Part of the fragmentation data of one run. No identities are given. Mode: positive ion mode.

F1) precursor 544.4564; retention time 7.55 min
<pre>
peak 127.111 4
peak 155.143 5
peak 327.252 9
peak 355.285 100
peak 383.316 70
peak 544.454 66
</pre>

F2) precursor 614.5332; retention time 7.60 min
<pre>
peak 88.113 36
peak 221.085 14
peak 268.993 16
peak 281.015 25
peak 283.046 26
peak 284.043 13
peak 295.032 20
peak 355.072 21
peak 356.071 23
peak 357.069 100
peak 358.070 41
peak 359.067 54
peak 404.989 15
peak 563.346 36
peak 579.370 34
peak 581.137 15
peak 597.379 28
peak 614.525 78
</pre>

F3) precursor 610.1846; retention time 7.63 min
<pre>
peak 73.048 1
peak 147.065 2
peak 221.084 10
peak 266.999 9
peak 268.976 2
peak 281.051 10
peak 285.009 2
peak 299.061 2
peak 326.963 2
peak 355.069 57
peak 371.100 2
peak 400.983 6
peak 415.036 4
peak 489.055 2
peak 577.127 2
peak 610.183 100
</pre>

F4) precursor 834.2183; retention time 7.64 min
<pre>
peak 147.064 5
peak 221.081 12
peak 281.050 8
peak 355.061 5
peak 460.951 9
peak 474.994 8
peak 489.052 12
peak 534.965 36
peak 549.024 13
peak 608.984 7
peak 623.041 26
peak 697.062 6
peak 711.116 52
peak 727.147 31
peak 785.114 7
peak 799.191 6
peak 817.191 100
peak 834.221 65
</pre>

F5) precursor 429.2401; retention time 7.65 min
<pre>
peak 88.116 27
peak 224.955 35
peak 297.035 20
peak 309.047 31
peak 325.027 42
peak 368.983 33
peak 412.384 12
peak 429.245 100
</pre>

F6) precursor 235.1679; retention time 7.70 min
<pre>
peak 57.072 15
peak 91.057 2
peak 158.018 4
peak 166.949 3
peak 179.107 18
peak 194.959 8
peak 217.051 9
peak 218.112 1
peak 235.172 100
</pre>

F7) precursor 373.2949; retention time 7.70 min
<pre>
peak 59.064 3
peak 98.978 7
peak 268.967 6
peak 271.940 100
peak 289.952 74
peak 312.972 31
peak 356.119 79
</pre>

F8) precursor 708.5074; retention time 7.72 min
<pre>
peak 495.276 1
peak 495.291 3
peak 551.309 1
peak 551.331 5
peak 551.354 7
peak 593.509 2
peak 593.527 2
peak 607.377 6
peak 607.403 18
peak 663.451 25
peak 708.511 100
</pre>

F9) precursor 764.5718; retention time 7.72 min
<pre>
peak 102.128 14
peak 579.533 77
peak 764.567 100
</pre>

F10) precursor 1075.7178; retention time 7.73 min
<pre>
peak 355.075 2
peak 356.071 9
peak 357.066 3
peak 371.101 4
peak 372.103 4
peak 373.098 2
peak 413.269 14
peak 429.094 2
peak 430.092 3
peak 431.084 2
peak 445.117 3
peak 446.120 4
peak 448.105 2
peak 685.432 96
peak 685.542 2
peak 1040.236 3
peak 1040.280 7
peak 1075.716 100
</pre>

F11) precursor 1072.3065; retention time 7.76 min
<pre>
peak 221.083 1
peak 266.999 1
peak 281.049 3
peak 297.084 1
peak 341.017 4
peak 355.069 17
peak 371.100 16
peak 415.036 1
peak 429.087 10
peak 445.118 11
peak 503.107 5
peak 519.136 3
peak 577.130 1
peak 663.471 1
peak 664.454 2
peak 815.207 2
peak 1037.270 11
peak 1072.307 100
</pre>

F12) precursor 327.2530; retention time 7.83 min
<pre>
peak 53.042 1
peak 57.073 11
peak 69.065 1
peak 77.042 5
peak 109.102 5
peak 127.110 16
peak 152.061 7
peak 153.071 4
peak 168.054 3
peak 215.026 7
peak 224.977 9
peak 224.987 2
peak 228.101 2
peak 251.043 9
peak 266.988 27
peak 267.016 2
peak 309.077 1
peak 327.250 100
</pre>

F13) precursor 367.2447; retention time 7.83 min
<pre>
peak 88.114 23
peak 262.976 32
peak 263.022 32
peak 280.098 100
</pre>

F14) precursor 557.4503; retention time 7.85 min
<pre>
peak 59.064 56
peak 88.114 3
peak 557.453 100
</pre>

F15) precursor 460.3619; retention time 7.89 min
<pre>
peak 57.073 4
peak 71.053 4
peak 88.111 3
peak 99.080 2
peak 127.112 9
peak 127.121 2
peak 271.190 57
peak 299.187 6
peak 299.221 100
peak 327.251 53
peak 355.241 2
peak 355.284 39
peak 363.302 5
peak 383.303 3
peak 399.946 3
peak 460.362 75
</pre>

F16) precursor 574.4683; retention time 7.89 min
<pre>
peak 59.063 70
peak 59.079 9
peak 60.061 10
peak 71.087 10
peak 155.142 8
peak 355.285 12
peak 357.283 29
peak 383.309 46
peak 384.321 79
peak 385.317 100
peak 412.351 21
peak 413.263 25
peak 413.354 54
peak 455.352 26
peak 506.443 21
</pre>

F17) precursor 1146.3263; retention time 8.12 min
<pre>
peak 221.083 1
peak 281.052 2
peak 295.102 1
peak 341.016 3
peak 355.069 11
peak 359.028 1
peak 371.101 11
peak 429.088 10
peak 445.119 9
peak 503.109 4
peak 519.137 2
peak 577.130 1
peak 873.195 1
peak 889.242 1
peak 1095.276 1
peak 1111.282 9
peak 1142.675 1
peak 1146.323 100
</pre>

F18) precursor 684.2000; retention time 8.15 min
<pre>
peak 73.048 1
peak 147.066 1
peak 149.044 1
peak 207.032 2
peak 221.084 7
peak 225.043 1
peak 266.998 3
peak 281.050 4
peak 295.103 2
peak 324.986 1
peak 341.018 24
peak 355.070 17
peak 359.028 3
peak 400.985 3
peak 429.089 40
peak 475.004 1
peak 489.056 2
peak 684.203 100
</pre>

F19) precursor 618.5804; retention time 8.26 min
<pre>
peak 88.076 6
peak 88.113 100
peak 228.265 3
peak 233.119 2
peak 545.276 3
peak 577.322 5
peak 618.578 84
</pre>

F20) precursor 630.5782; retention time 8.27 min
<pre>
peak 83.088 1
peak 100.112 18
peak 336.144 1
peak 357.075 1
peak 384.320 2
peak 385.321 3
peak 411.343 1
peak 412.354 3
peak 413.348 6
peak 439.388 1
peak 440.390 3
peak 440.412 1
peak 441.390 5
peak 468.419 1
peak 469.409 5
peak 570.351 2
peak 613.447 5
peak 630.578 100
</pre>

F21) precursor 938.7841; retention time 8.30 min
<pre>
peak 113.132 2
peak 149.024 14
peak 149.057 3
peak 167.035 5
peak 167.071 3
peak 261.148 5
peak 279.159 10
peak 391.283 100
peak 408.307 3
peak 419.351 19
peak 475.415 38
peak 531.478 12
peak 548.501 57
peak 938.784 30
</pre>

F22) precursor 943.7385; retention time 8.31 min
<pre>
peak 413.265 100
peak 553.459 28
peak 883.437 3
peak 883.574 2
peak 943.733 54
</pre>

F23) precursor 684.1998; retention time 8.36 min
<pre>
peak 207.033 6
peak 221.084 6
peak 225.052 1
peak 239.094 1
peak 266.996 3
peak 281.054 3
peak 295.101 4
peak 299.067 1
peak 341.018 17
peak 355.071 10
peak 359.023 1
peak 400.986 4
peak 429.087 31
peak 474.992 1
peak 495.889 2
peak 561.859 3
peak 605.899 1
peak 684.199 100
</pre>

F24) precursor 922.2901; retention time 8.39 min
<pre>
peak 221.088 1
peak 223.060 1
peak 266.995 2
peak 281.051 5
peak 285.005 2
peak 297.077 1
peak 299.062 1
peak 341.019 8
peak 355.069 21
peak 371.101 24
peak 429.091 10
peak 445.120 19
peak 503.111 4
peak 519.144 4
peak 623.040 1
peak 725.170 2
peak 815.212 3
peak 922.288 100
</pre>

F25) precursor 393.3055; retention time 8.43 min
<pre>
peak 57.073 4
peak 71.088 6
peak 113.133 5
peak 121.028 4
peak 122.033 4
peak 149.023 97
peak 150.027 100
peak 151.028 57
peak 167.034 14
peak 168.038 12
peak 169.039 11
peak 262.152 3
peak 263.156 4
peak 272.955 8
peak 279.156 3
peak 280.165 9
peak 281.162 7
peak 333.013 4
</pre>

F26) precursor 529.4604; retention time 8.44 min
<pre>
peak 59.063 24
peak 139.048 1
peak 139.124 10
peak 147.043 19
peak 165.055 27
peak 185.156 1
peak 203.106 11
peak 219.182 5
peak 221.117 31
peak 259.169 42
peak 277.180 7
peak 277.191 3
peak 368.239 2
peak 413.263 3
peak 469.201 1
peak 473.404 16
peak 512.352 2
peak 529.456 100
</pre>

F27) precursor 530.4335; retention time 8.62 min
<pre>
peak 71.086 6
peak 88.113 11
peak 127.111 14
peak 141.092 6
peak 141.129 6
peak 155.145 8
peak 169.121 6
peak 327.253 48
peak 341.232 43
peak 341.268 45
peak 355.285 100
peak 369.213 9
peak 369.264 77
peak 369.298 67
peak 383.318 22
peak 397.280 13
peak 495.442 8
peak 513.375 16
</pre>

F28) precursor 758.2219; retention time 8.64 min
<pre>
peak 147.066 2
peak 149.045 1
peak 207.033 2
peak 221.084 6
peak 266.999 1
peak 281.051 24
peak 295.104 2
peak 299.062 5
peak 326.965 2
peak 341.018 12
peak 355.070 10
peak 359.029 2
peak 415.037 10
peak 429.089 16
peak 503.108 22
peak 741.194 1
peak 755.788 1
peak 758.221 100
</pre>

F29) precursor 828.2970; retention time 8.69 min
<pre>
peak 88.113 56
peak 724.001 3
peak 767.968 7
peak 828.305 100
</pre>

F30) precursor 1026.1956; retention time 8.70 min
<pre>
peak 221.086 3
peak 475.016 1
peak 534.975 2
peak 594.937 3
peak 608.992 2
peak 668.934 1
peak 683.012 3
peak 728.913 1
peak 728.934 1
peak 742.985 5
peak 816.995 14
peak 831.048 6
peak 905.068 29
peak 919.117 2
peak 993.134 34
peak 1009.170 14
peak 1022.814 1
peak 1026.192 100
</pre>

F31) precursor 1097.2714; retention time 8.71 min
<pre>
peak 59.066 8
peak 88.114 19
peak 89.113 2
peak 1035.004 5
peak 1097.267 100
</pre>

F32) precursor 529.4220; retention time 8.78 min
<pre>
peak 59.063 100
peak 139.123 48
peak 230.146 6
peak 338.961 10
peak 340.255 7
peak 356.099 10
peak 368.259 8
peak 413.267 43
peak 414.275 8
peak 424.944 11
peak 446.990 8
peak 468.918 9
peak 469.179 6
peak 469.219 20
peak 487.137 6
peak 494.264 9
peak 511.175 12
peak 529.429 89
</pre>

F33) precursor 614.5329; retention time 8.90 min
<pre>
peak 88.113 60
peak 252.982 6
peak 281.013 18
peak 295.034 5
peak 297.007 5
peak 299.023 4
peak 313.274 12
peak 341.306 17
peak 355.284 8
peak 425.361 8
peak 453.394 11
peak 549.320 6
peak 551.298 9
peak 563.345 30
peak 579.375 26
peak 579.537 77
peak 597.381 18
peak 614.533 100
</pre>

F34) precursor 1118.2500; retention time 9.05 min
<pre>
peak 221.084 2
peak 685.008 2
peak 744.971 3
peak 817.995 2
peak 818.991 8
peak 833.046 4
peak 905.063 3
peak 906.065 5
peak 907.061 25
peak 981.079 2
peak 993.132 2
peak 994.133 5
peak 995.133 54
peak 1010.161 4
peak 1011.165 41
peak 1083.207 15
peak 1101.214 15
peak 1118.238 100
</pre>

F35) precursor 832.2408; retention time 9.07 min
<pre>
peak 147.065 1
peak 207.032 1
peak 221.084 8
peak 267.000 2
peak 281.051 13
peak 295.103 2
peak 299.063 2
peak 326.967 1
peak 341.018 5
peak 355.070 42
peak 400.985 2
peak 415.037 6
peak 429.089 8
peak 489.054 1
peak 503.108 8
peak 577.126 4
peak 815.214 2
peak 832.239 100
</pre>

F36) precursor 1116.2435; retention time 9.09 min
<pre>
peak 221.082 4
peak 594.937 4
peak 608.995 4
peak 683.007 5
peak 728.919 4
peak 742.967 7
peak 816.997 16
peak 831.040 8
peak 905.061 40
peak 993.133 61
peak 1009.163 93
peak 1081.192 3
peak 1099.209 12
peak 1116.244 100
</pre>

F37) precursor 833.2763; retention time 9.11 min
<pre>
peak 221.084 21
peak 222.085 8
peak 266.999 5
peak 281.052 31
peak 282.052 19
peak 299.062 7
peak 341.019 12
peak 342.018 7
peak 355.070 100
peak 356.071 79
peak 415.036 11
peak 416.037 10
peak 429.089 14
peak 430.090 16
peak 503.108 12
peak 504.105 20
peak 578.127 10
peak 816.215 7
</pre>

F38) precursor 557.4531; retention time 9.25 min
<pre>
peak 59.063 100
peak 99.116 7
peak 167.149 34
peak 413.272 27
peak 479.243 15
</pre>

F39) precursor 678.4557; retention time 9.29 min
<pre>
peak 360.352 6
peak 361.355 12
peak 362.357 10
peak 363.357 3
peak 640.633 2
peak 641.629 6
peak 642.635 100
peak 643.638 74
</pre>

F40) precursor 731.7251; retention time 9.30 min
<pre>
peak 74.099 44
peak 360.340 6
peak 640.611 5
peak 640.632 37
peak 666.402 15
peak 731.719 100
</pre>

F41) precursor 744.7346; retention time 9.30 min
<pre>
peak 87.057 10
peak 88.114 60
peak 354.199 3
peak 431.277 9
peak 492.339 3
peak 640.632 99
peak 709.519 4
peak 744.737 100
</pre>

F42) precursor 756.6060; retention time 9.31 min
<pre>
peak 337.242 20
peak 355.252 7
peak 360.350 1
peak 397.291 2
peak 416.307 1
peak 696.585 42
peak 714.596 3
peak 756.607 100
</pre>

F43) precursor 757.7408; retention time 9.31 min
<pre>
peak 100.114 14
peak 337.242 25
peak 338.246 18
peak 355.253 12
peak 356.259 9
peak 374.263 2
peak 397.298 3
peak 398.304 3
peak 399.302 2
peak 416.311 5
peak 417.309 3
peak 641.630 3
peak 696.576 6
peak 696.605 2
peak 697.590 100
peak 715.592 4
peak 715.617 3
peak 757.743 54
</pre>

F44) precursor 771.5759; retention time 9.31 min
<pre>
peak 352.216 13
peak 360.354 4
peak 370.223 2
peak 431.287 13
peak 449.294 1
peak 454.181 1
peak 473.285 2
peak 491.317 2
peak 640.631 20
peak 680.605 4
peak 706.482 2
peak 711.557 25
peak 711.590 6
peak 729.583 4
peak 753.574 10
peak 753.620 1
peak 754.519 3
peak 771.580 100
</pre>

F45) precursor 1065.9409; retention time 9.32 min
<pre>
peak 149.024 11
peak 167.034 3
peak 261.148 3
peak 279.160 7
peak 360.351 4
peak 391.285 100
peak 408.312 4
peak 640.629 74
peak 658.640 4
peak 675.665 28
peak 1065.941 24
</pre>

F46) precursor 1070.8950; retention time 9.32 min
<pre>
peak 413.267 97
peak 680.621 100
peak 1070.897 80
</pre>

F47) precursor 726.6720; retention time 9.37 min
<pre>
peak 69.047 13
peak 88.113 18
peak 228.267 7
peak 335.126 22
peak 336.131 34
peak 413.258 12
peak 413.278 9
peak 414.264 29
peak 453.359 8
peak 601.144 19
peak 639.480 7
peak 666.469 9
peak 666.640 15
peak 685.434 100
peak 709.458 25
peak 709.525 7
peak 709.554 11
peak 709.592 13
</pre>

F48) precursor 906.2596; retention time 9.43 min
<pre>
peak 207.032 1
peak 221.084 7
peak 281.051 7
peak 295.103 3
peak 299.062 2
peak 341.018 9
peak 355.070 25
peak 359.029 2
peak 369.121 1
peak 400.985 1
peak 415.037 2
peak 429.089 36
peak 489.056 1
peak 503.107 4
peak 651.144 2
peak 889.231 3
peak 903.346 1
peak 906.256 100
</pre>

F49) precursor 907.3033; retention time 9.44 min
<pre>
peak 221.084 24
peak 222.085 8
peak 281.051 26
peak 282.052 12
peak 295.103 9
peak 341.018 28
peak 342.018 17
peak 355.070 79
peak 356.071 54
peak 415.037 7
peak 416.037 6
peak 429.089 100
peak 430.090 93
peak 503.107 8
peak 504.108 10
peak 652.146 5
peak 890.231 16
peak 904.349 7
</pre>

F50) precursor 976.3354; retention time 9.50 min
<pre>
peak 88.114 33
peak 695.089 2
peak 781.231 3
peak 823.158 2
peak 872.054 2
peak 872.097 3
peak 915.961 4
peak 916.177 2
peak 916.399 4
peak 916.454 1
peak 916.525 5
peak 959.499 1
peak 976.335 100
</pre>

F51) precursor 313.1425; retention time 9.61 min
<pre>
peak 65.036 6
peak 65.044 6
peak 88.112 6
peak 91.055 96
peak 98.974 10
peak 149.024 100
peak 205.081 34
peak 239.065 4
peak 271.938 11
peak 313.147 67
</pre>

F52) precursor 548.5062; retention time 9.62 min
<pre>
peak 102.126 6
peak 107.048 22
peak 149.061 50
peak 163.110 5
peak 163.120 5
peak 167.068 16
peak 205.119 6
peak 219.171 8
peak 419.350 71
peak 451.356 8
peak 451.376 6
peak 468.392 11
peak 475.413 100
peak 531.412 18
peak 531.434 6
peak 531.483 14
peak 548.500 98
</pre>

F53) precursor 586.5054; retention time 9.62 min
<pre>
peak 59.062 1
peak 59.068 1
peak 88.112 68
peak 225.209 2
peak 327.258 10
peak 383.315 4
peak 413.271 8
peak 425.366 19
peak 526.135 1
peak 569.426 12
peak 584.619 6
peak 586.501 100
</pre>

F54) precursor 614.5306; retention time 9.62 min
<pre>
peak 59.064 6
peak 88.114 74
peak 127.115 7
peak 252.978 7
peak 266.998 19
peak 281.017 48
peak 295.029 11
peak 309.045 22
peak 453.384 46
peak 489.076 9
peak 549.320 10
peak 563.348 29
peak 579.356 10
peak 579.374 45
peak 579.519 15
peak 579.534 55
peak 597.373 5
peak 614.529 100
</pre>

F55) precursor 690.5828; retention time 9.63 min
<pre>
peak 109.100 2
peak 123.120 1
peak 149.129 1
peak 159.082 2
peak 191.178 8
peak 205.128 5
peak 205.194 2
peak 215.144 3
peak 247.240 4
peak 365.275 3
peak 413.306 5
peak 467.338 2
peak 591.474 13
peak 673.475 7
peak 673.515 9
peak 673.545 7
peak 673.572 18
peak 690.580 100
</pre>

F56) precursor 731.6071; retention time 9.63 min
<pre>
peak 59.062 9
peak 731.617 100
</pre>

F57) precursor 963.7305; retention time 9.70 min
<pre>
peak 291.232 10
peak 329.249 1
peak 347.255 2
peak 655.494 11
peak 903.488 1
peak 903.559 1
peak 921.587 1
peak 963.726 100
</pre>

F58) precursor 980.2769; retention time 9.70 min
<pre>
peak 147.065 1
peak 207.033 1
peak 221.085 7
peak 239.095 1
peak 281.052 13
peak 295.104 3
peak 299.062 3
peak 341.019 7
peak 355.070 17
peak 359.028 1
peak 369.122 2
peak 415.037 5
peak 429.089 25
peak 503.108 22
peak 725.165 1
peak 963.251 5
peak 977.124 2
peak 980.276 100
</pre>

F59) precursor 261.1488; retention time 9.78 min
<pre>
peak 98.977 100
peak 99.980 23
peak 116.984 9
peak 130.968 7
peak 139.004 7
peak 140.001 32
peak 140.965 22
peak 141.002 11
peak 142.034 9
peak 158.997 28
peak 159.028 20
peak 159.997 17
peak 160.042 9
peak 178.045 8
peak 201.040 10
peak 201.099 8
peak 220.026 8
peak 220.056 14
</pre>

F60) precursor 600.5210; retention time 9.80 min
<pre>
peak 57.073 3
peak 88.113 5
peak 89.059 2
peak 95.085 3
peak 102.128 18
peak 127.111 3
peak 155.140 2
peak 327.251 31
peak 355.243 2
peak 355.281 4
peak 355.299 3
peak 383.316 37
peak 411.344 46
peak 414.265 2
peak 415.266 7
peak 439.377 96
peak 600.515 100
</pre>

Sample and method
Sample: run type: standard; material: lipid standards; method: positive mode
Study: Metabolomics Workbench ST000699 - GNPS - Human vitreous amino acid & lipid analysis
